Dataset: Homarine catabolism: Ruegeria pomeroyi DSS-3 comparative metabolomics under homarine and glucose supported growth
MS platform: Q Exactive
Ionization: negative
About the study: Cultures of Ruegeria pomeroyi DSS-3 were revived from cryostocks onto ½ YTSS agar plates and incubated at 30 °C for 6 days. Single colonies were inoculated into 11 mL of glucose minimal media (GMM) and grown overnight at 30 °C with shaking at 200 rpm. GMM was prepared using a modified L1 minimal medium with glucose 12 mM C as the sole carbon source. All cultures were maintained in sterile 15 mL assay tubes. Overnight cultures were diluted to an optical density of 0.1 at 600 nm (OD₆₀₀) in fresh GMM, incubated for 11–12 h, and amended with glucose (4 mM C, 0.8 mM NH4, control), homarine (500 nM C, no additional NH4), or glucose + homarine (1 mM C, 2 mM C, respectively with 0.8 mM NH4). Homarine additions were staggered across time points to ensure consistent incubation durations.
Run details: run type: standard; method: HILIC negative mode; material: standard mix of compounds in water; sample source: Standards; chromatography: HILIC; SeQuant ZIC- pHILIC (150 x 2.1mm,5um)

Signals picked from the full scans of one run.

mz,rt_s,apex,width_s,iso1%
61.0260,907,4.7e4,23,-
201.0774,907,3.5e4,15,-
150.0299,911,3.9e4,19,-
292.8919,913,3.9e4,18,-
115.0138,913,3.1e4,14,-
119.0240,915,5.8e4,17,-
78.9578,915,3.4e4,12,-
61.0167,915,2.8e5,16,-
211.9121,915,3.8e4,4,-
230.1046,915,3.5e4,10,-
91.0208,917,1.4e5,292,-
112.0141,917,4.8e4,37,-
225.0891,918,3.5e4,9,-
95.9789,919,4.2e5,187,-
123.9553,919,3.4e4,47,-
214.0810,919,9.8e4,12,-
82.9597,919,5.0e4,24,-
100.0028,920,4.7e4,31,-
61.0015,922,2.0e5,10,-
88.0028,922,1.3e5,269,-
98.0347,922,3.7e4,16,-
211.9118,923,3.4e4,15,-
135.0301,923,5.2e4,19,-
84.9894,923,4.5e4,42,-
126.0297,923,4.2e4,9,-
80.0105,924,6.8e4,19,-
77.9683,924,6.7e4,94,-
228.0696,924,4.4e4,46,-
148.1122,924,3.3e4,20,-
136.0506,925,1.8e5,11,-
61.0259,925,4.2e4,10,-
123.9102,925,3.8e4,28,-
139.9746,925,3.7e4,9,-
133.0590,927,5.0e4,32,-
68.9945,927,3.7e4,6,-
119.0603,927,3.1e4,8,-
214.0805,928,1.3e5,10,-
188.9388,928,6.7e4,33,-
112.0140,928,3.8e4,8,-
129.0183,929,1.4e5,17,-
144.9745,929,5.3e4,112,-
118.9258,929,3.3e4,13,-
152.0344,931,3.2e4,14,-
213.0737,933,1.3e5,9,-
312.9017,933,3.1e4,8,-
162.9592,935,1.0e5,93,-
114.9329,935,6.9e4,55,-
119.0239,935,5.7e4,26,-
115.0057,935,3.7e4,55,-
210.0782,935,3.4e4,9,-
116.0341,936,4.5e4,54,-
61.0047,937,4.1e4,10,-
78.9578,938,3.5e4,12,-
117.9275,939,1.6e5,46,-
272.8833,939,8.1e4,38,-
120.0192,939,4.9e4,4,-
61.0266,939,4.2e4,23,-
112.0392,939,3.1e4,12,-
61.0165,940,2.7e5,6,-
76.9868,941,5.8e4,10,-
61.0169,942,2.8e5,6,-
101.0596,942,1.2e5,103,-
94.0286,942,6.3e4,15,-
176.9319,942,4.9e4,16,-
216.0887,942,4.1e4,18,-
105.9347,942,3.9e4,19,-
94.0035,942,3.4e4,8,-
195.9053,943,8.5e4,91,-
155.9460,943,6.8e4,20,-
101.0344,945,4.0e4,58,-
112.0141,946,3.7e4,16,-
119.0603,946,3.6e4,9,-
96.9762,947,2.9e5,13,-
118.9258,947,5.0e4,35,-
108.0385,947,3.7e4,10,-
84.0271,947,3.1e4,11,-
156.9956,948,5.0e4,58,-
280.9053,949,3.4e4,17,-
61.0089,950,3.7e4,10,-
82.0479,950,3.3e4,11,-
118.0216,951,4.3e4,13,-
123.9597,951,3.5e4,40,-
139.9745,951,3.0e4,16,-
61.0264,952,4.8e4,33,-
204.9127,952,4.5e4,120,-
82.9598,952,3.2e4,6,-
61.0358,953,8.1e4,8,-
283.6298,953,3.3e4,13,-
61.0165,954,2.5e5,7,-
174.9539,954,1.3e5,117,-
110.0348,956,1.7e5,22,-
84.0191,956,5.2e4,13,-
178.0615,956,3.8e4,12,-
71.0126,956,3.3e4,11,-
65.0133,957,2.7e5,13,-
65.9973,957,1.5e5,13,-
111.0552,957,1.0e5,17,-
98.0348,957,4.1e4,22,-
136.0506,958,2.2e5,10,-
121.0396,958,9.3e4,22,-
139.0503,958,6.1e4,23,-
76.9868,958,5.9e4,21,-
216.0886,958,5.8e4,24,-
228.0697,958,4.4e4,14,-
135.0666,958,4.2e4,7,-
174.9612,958,3.7e4,10,-
120.0556,959,2.7e5,23,-
105.0446,959,2.5e5,23,-
118.0399,959,1.9e5,21,-
162.0665,959,1.2e5,10,-
166.9565,959,7.4e4,92,-
138.0298,959,5.7e4,12,-
150.0299,959,5.6e4,51,-
108.0385,959,5.2e4,17,-
135.0302,959,5.2e4,11,-
210.0781,959,4.5e4,23,-
193.0724,959,4.0e4,11,-
158.0715,959,3.5e4,20,-
215.0095,959,3.4e4,11,-
225.0891,959,3.1e4,10,-
146.0351,960,6.7e4,14,-
119.0603,960,4.4e4,19,-
151.0615,960,3.6e4,6,-
84.0272,960,3.6e4,8,-
280.9052,961,4.2e4,44,-
74.9926,962,3.4e5,138,-
171.0668,962,2.1e5,23,-
146.0714,962,9.8e4,13,-
160.0508,962,8.1e4,22,-
190.0729,962,7.1e4,13,-
133.0590,962,6.1e4,31,-
140.0455,962,5.5e4,29,-
161.0824,962,5.1e4,28,-
89.0132,962,4.8e4,35,-
183.0670,962,4.8e4,26,-
112.0392,962,4.3e4,18,-
100.0029,962,3.7e4,12,-
92.0323,962,3.7e4,10,-
120.0192,962,3.7e4,29,-
185.0825,962,3.6e4,14,-
142.0401,962,3.4e4,18,-
222.9146,963,7.3e4,34,-
157.0113,963,4.5e4,7,-
246.9298,964,7.3e4,39,-
165.0185,965,5.1e4,17,-
98.9547,965,4.1e4,28,-
176.9320,965,4.0e4,9,-
235.9533,966,6.1e4,67,-
99.9246,966,5.1e4,32,-
184.0622,966,3.4e4,18,-
234.9213,966,3.2e4,7,-
164.0457,967,6.0e4,24,-
191.0933,967,3.7e4,10,-
152.0344,967,3.3e4,25,-
96.9762,969,2.4e5,34,-
122.9664,969,8.7e4,13,-
203.0933,969,3.3e4,15,-
116.9584,970,4.6e4,118,-
105.9347,970,3.2e4,15,-
78.9578,970,3.1e4,13,-
238.9484,971,3.1e4,8,-
159.0668,972,1.7e5,31,-
66.0085,972,1.6e5,16,-
125.0345,972,1.5e5,9,-
108.0191,972,1.4e5,6,-
166.0614,972,5.8e4,39,-
158.0463,972,4.6e4,10,-
112.0141,972,4.5e4,11,-
151.0615,972,3.7e4,8,-
227.0575,972,3.4e4,8,-
201.0775,972,3.4e4,10,-
123.9142,972,3.3e4,50,-
115.0056,972,3.3e4,8,-
61.0163,973,2.7e5,9,-
283.6295,973,3.8e4,12,-
173.0460,974,6.6e4,28,-
68.9945,974,4.7e4,11,-
214.0813,975,1.1e5,12,-
172.0066,976,6.2e4,14,-
358.0605,976,5.0e4,13,-
192.9104,977,4.1e4,34,-
61.0264,978,4.1e4,47,-
99.0076,978,3.9e4,23,-
61.0170,979,3.3e5,8,-
134.9596,981,4.9e4,94,-
176.9319,981,4.4e4,16,-
118.9258,981,3.6e4,7,-
116.0243,982,4.3e4,6,-
118.0215,982,3.8e4,5,-
144.9746,982,3.2e4,9,-
214.0811,983,8.1e4,5,-
107.0371,983,4.2e4,29,-
61.0367,983,4.1e4,7,-
104.0241,983,3.7e4,6,-
185.0824,983,3.3e4,12,-
126.0297,983,3.2e4,13,-
110.0236,983,3.2e4,5,-
61.0359,984,8.7e4,44,-
135.0553,984,5.8e4,8,-
191.0933,984,3.4e4,9,-
